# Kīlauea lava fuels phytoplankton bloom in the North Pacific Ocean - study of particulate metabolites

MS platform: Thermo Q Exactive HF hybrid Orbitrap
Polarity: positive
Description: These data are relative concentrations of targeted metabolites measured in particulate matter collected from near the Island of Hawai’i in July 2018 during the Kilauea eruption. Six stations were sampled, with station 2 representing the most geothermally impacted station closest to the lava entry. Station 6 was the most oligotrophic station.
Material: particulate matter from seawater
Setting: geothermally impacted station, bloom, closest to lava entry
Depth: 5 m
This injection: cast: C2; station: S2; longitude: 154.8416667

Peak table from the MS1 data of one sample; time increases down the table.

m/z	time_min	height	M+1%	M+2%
110.5220	17.82	4.2e4	-	-
110.0717	17.83	6.3e4	-	-
126.1028	17.83	4.9e4	-	-
103.9559	17.84	3.6e5	-	-
716.0259	17.85	9.4e4	-	-
198.8622	17.85	6.6e4	-	-
201.1500	17.85	5.4e4	-	-
714.0288	17.86	5.3e4	-	-
110.5221	17.86	4.4e4	-	-
145.9792	17.88	1.6e5	-	-
144.9707	17.88	7.4e4	-	-
223.8967	17.88	7.3e4	-	-
190.9019	17.88	6.4e4	-	-
170.0965	17.88	2.3e5	14	-
173.0673	17.88	6.1e4	-	-
144.9963	17.88	4.3e4	-	-
298.7875	17.89	8.7e4	-	-
144.9935	17.89	6.9e4	-	-
720.9813	17.89	5.6e4	-	-
174.1278	17.89	5.3e4	-	-
256.8208	17.89	4.6e4	-	-
281.9583	17.90	4.6e4	21	-
136.0217	17.91	1.6e5	-	-
196.8652	17.91	6.2e4	-	-
200.1466	17.91	5.0e5	-	-
147.9837	17.91	4.3e5	-	-
103.9559	17.91	3.6e5	-	-
105.9541	17.91	1.6e5	-	-
425.2876	17.91	1.2e5	28	-
147.9773	17.91	7.7e4	-	-
218.1572	17.91	5.3e4	-	-
365.1362	17.91	5.0e4	-	-
225.1962	17.92	6.6e4	-	-
262.9263	17.92	5.6e4	-	-
221.8997	17.94	2.1e5	-	-
203.9337	17.94	6.6e4	-	-
138.9066	17.94	6.2e4	-	-
96.9223	17.94	5.9e4	-	-
306.8192	17.94	4.4e4	-	-
296.7904	17.95	8.4e4	-	-
231.9286	17.95	7.8e4	-	-
217.1047	17.96	7.3e4	-	-
140.9036	17.96	4.4e4	-	-
145.0609	17.98	1.6e5	-	-
167.1009	17.98	1.6e5	-	-
131.0452	17.98	1.5e5	-	-
186.0875	17.98	1.3e5	-	-
265.1408	17.98	1.1e5	-	-
